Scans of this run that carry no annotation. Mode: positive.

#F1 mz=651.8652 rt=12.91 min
333.1366	20
351.1010	100
352.1135	22
369.1169	35
370.1421	7
377.1294	49
378.1251	13
395.0934	15
633.4489	60
634.3698	16

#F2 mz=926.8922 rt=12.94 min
588.2223	58
616.2601	54
617.2599	26
618.2571	54
619.2416	21
648.2503	100
649.2443	39
866.5021	34
895.5081	24
896.5531	34

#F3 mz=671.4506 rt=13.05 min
317.0397	4
319.0555	4
373.0632	5
375.0646	10
391.0519	100
392.0284	23
393.0638	41
394.0998	7
653.4064	8
654.4237	3

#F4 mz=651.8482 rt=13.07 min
334.0574	21
351.1599	100
369.0987	32
377.1891	59
378.1338	23
395.1835	36
614.3134	24
632.4107	34
633.4092	85
634.3629	35

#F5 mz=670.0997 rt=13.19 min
301.1230	4
317.0392	5
319.0605	11
373.1468	3
374.0441	3
375.0626	13
391.0293	100
392.0501	21
393.0161	22
653.3861	5

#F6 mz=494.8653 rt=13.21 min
221.8339	12
268.0965	42
270.1105	100
299.1104	3
413.0206	7
446.7731	29
477.2702	10

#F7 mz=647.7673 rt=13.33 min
206.9594	31
234.9509	31
335.0844	38
346.9832	36
384.9735	69
441.0883	100
442.0652	37
497.0218	34
591.2519	41
618.4210	45

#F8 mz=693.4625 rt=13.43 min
279.1317	19
309.1144	65
311.1379	84
351.0495	100
352.9867	15
505.1128	27
628.4222	15
629.3387	16
631.3939	23
673.4268	15

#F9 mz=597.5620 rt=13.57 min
301.0676	34
302.0809	7
319.0576	100
320.0309	15

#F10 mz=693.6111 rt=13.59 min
278.9517	42
279.1470	40
311.1780	51
323.1466	39
351.0132	100
353.0006	50
593.0850	59
631.3972	52
664.2407	37
691.5089	50

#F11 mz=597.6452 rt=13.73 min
301.0096	17
319.0503	100
320.0405	11
579.3961	4

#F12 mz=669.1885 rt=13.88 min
234.9592	15
311.1068	20
317.0312	79
317.9613	20
373.0137	47
374.0100	23
391.0134	22
392.0231	17
490.8856	29
625.1794	100

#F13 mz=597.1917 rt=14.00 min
300.9918	3
317.0289	100
318.0900	18
319.0843	24
320.0821	4
384.8361	5
562.4281	3
579.2865	29
580.2080	5
580.4148	5

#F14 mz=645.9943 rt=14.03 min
313.1467	25
333.0325	59
388.9716	100
390.0709	25
457.1474	17
475.2733	16
563.3037	32
601.1781	16
617.2082	25
619.2939	21

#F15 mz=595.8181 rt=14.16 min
317.0114	100
317.9901	16
319.1240	6
426.9806	2
475.0634	12
517.1757	3
548.9749	3

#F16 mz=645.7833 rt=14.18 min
215.0221	70
260.8031	58
284.7754	54
333.1648	68
457.0850	66
475.0920	55
517.2097	89
562.9910	54
565.1372	99
616.3343	100

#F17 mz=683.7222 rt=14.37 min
319.0338	25
386.9821	100
387.9698	26
402.9706	13
405.0104	58
406.0739	20
434.9603	7
640.2195	21
668.0846	13
668.2773	8

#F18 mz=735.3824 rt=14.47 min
386.0287	11
501.1563	36
502.1169	63
519.1224	39
520.0155	34
521.0042	12
606.8663	13
653.3168	29
654.2917	100
655.2905	30

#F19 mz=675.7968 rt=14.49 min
256.9594	26
284.0028	29
284.8500	42
325.0226	57
351.0869	28
388.8902	65
418.8661	33
431.1158	26
541.2797	100
657.0998	50

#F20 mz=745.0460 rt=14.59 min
607.2931	16
607.9873	3
608.2085	8
610.3554	2
663.3586	100
664.3702	52
665.3179	13

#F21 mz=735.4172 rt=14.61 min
503.0742	13
520.2322	10
650.8661	8
652.9407	20
653.2941	17
653.6304	11
654.3359	100
654.8428	12
655.3141	32
731.4749	10

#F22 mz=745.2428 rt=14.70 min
607.2582	4
608.2990	8
609.4286	3
663.3524	100
664.3225	89
665.3217	26
666.4062	6
675.2845	13
676.2452	3
677.3141	6

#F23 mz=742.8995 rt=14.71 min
607.2897	13
608.2771	8
609.3229	2
663.3715	100
664.3064	28
665.2427	3
675.3185	4

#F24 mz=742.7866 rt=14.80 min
607.2776	11
608.2597	9
663.3650	100
664.3310	36
665.3339	2
675.3146	3

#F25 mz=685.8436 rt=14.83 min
338.9604	46
409.0848	35
435.0388	56
513.1959	100
514.3352	30
609.3654	30
616.3882	93
640.2859	56
653.3850	35
666.0558	43

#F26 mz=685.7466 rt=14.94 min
255.0219	61
319.0844	56
407.0664	64
602.1157	55
616.8654	58
617.3672	95
640.0857	62
640.2940	100
641.2796	80
655.4907	78

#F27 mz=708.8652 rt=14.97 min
551.1241	2
607.2777	22
608.2891	13
609.3098	2
609.5029	2
663.3364	100
664.3182	32
664.9197	2
665.3394	3
689.3512	2

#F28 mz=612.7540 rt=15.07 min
302.1142	8
332.9662	20
333.1023	6
362.0881	100
363.0728	26
482.2343	19
483.3186	6
484.3123	8
530.0247	6
594.5046	20

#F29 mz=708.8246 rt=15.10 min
607.2452	37
607.9805	7
608.2562	9
609.0231	7
641.2630	6
663.3669	100
664.3491	33
665.2673	6
672.2097	5
691.3032	5

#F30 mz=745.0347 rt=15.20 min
391.7722	12
403.9904	13
464.8654	12
608.2396	26
608.7722	19
609.3357	13
663.2428	23
664.3379	100
665.3098	16
667.3947	22

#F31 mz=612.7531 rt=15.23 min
250.2385	6
288.0445	4
301.0714	5
333.1046	11
362.1159	100
363.1390	33
482.2397	15
594.2170	4
594.4600	6
595.4181	10

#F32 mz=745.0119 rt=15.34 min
210.9283	88
432.1467	35
487.1782	30
629.7090	37
659.4910	39
663.2635	57
664.6692	51
701.3683	54
709.0554	37
711.5223	100

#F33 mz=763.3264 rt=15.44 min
413.0674	45
529.2114	74
530.2399	45
544.1955	12
547.2166	57
548.1278	28
680.6730	13
681.3162	100
682.3283	84
683.3203	19

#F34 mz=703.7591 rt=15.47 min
263.8658	12
388.8418	31
389.0265	16
417.2092	13
418.9476	76
569.2491	100
673.2929	31
685.3465	21
686.3661	12
687.4288	21

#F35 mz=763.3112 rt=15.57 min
368.9280	28
420.1782	33
505.9593	37
547.2644	20
599.3676	14
621.3456	11
682.2825	100
683.3346	28
684.4280	21
719.5524	12

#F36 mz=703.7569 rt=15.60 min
406.0531	34
475.1155	32
570.2334	77
576.2720	53
584.0844	42
621.2408	100
622.1782	35
622.4398	40
634.4290	36
687.4039	55

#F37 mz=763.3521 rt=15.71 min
560.9581	2
561.2195	3
663.4407	3
680.5238	2
681.3604	100
682.3574	38
683.0452	3
683.3008	10

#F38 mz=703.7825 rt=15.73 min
262.9108	23
284.9559	5
390.9207	6
418.9402	86
419.9294	8
460.1273	4
569.2208	100
570.2330	24
571.1390	6
572.2717	4

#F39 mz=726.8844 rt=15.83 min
377.8976	4
543.2107	6
561.0214	5
561.3655	2
663.2977	13
664.2645	3
680.5803	3
681.4071	100
682.3623	45
683.2797	9

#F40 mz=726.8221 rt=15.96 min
443.1165	16
543.1113	21
563.1785	12
645.2805	17
680.3382	15
681.1144	63
681.4457	100
682.2928	25
682.4680	16
710.6156	11

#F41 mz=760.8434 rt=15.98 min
543.0814	7
546.2722	6
547.1208	8
662.9624	6
680.9934	27
681.4189	100
682.3313	46
683.1475	22
713.5412	7
743.8033	6

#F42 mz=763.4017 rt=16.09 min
236.1154	42
434.0880	84
475.1156	100
529.2091	57
546.2151	49
663.4911	43
681.5306	88
682.2416	47
682.8054	37
703.5843	29

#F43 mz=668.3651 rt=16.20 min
586.3145	93
587.3210	100
588.2714	18
589.3650	4
601.3496	3
665.2997	2

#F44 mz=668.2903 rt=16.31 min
286.9590	5
352.1476	6
466.9906	7
557.1467	6
586.3123	34
587.3149	100
588.2518	24
589.5530	7
597.3741	7
597.5216	5

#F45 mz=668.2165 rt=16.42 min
314.3684	25
557.1468	100
579.1470	31
586.1815	37
586.3843	33
587.1687	86
589.2720	54
622.1790	27
649.3606	91
666.7114	47

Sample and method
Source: Fungi
Instrument: amaZon X
Preparation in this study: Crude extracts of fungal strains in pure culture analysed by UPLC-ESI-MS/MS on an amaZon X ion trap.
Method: UPLC-ESI-MS/MS, amaZon X
Setting: root endosphere isolate
Material: crude extract of pure fungal culture
Title: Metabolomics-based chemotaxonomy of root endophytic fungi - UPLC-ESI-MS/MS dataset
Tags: Endophytes, Fungi
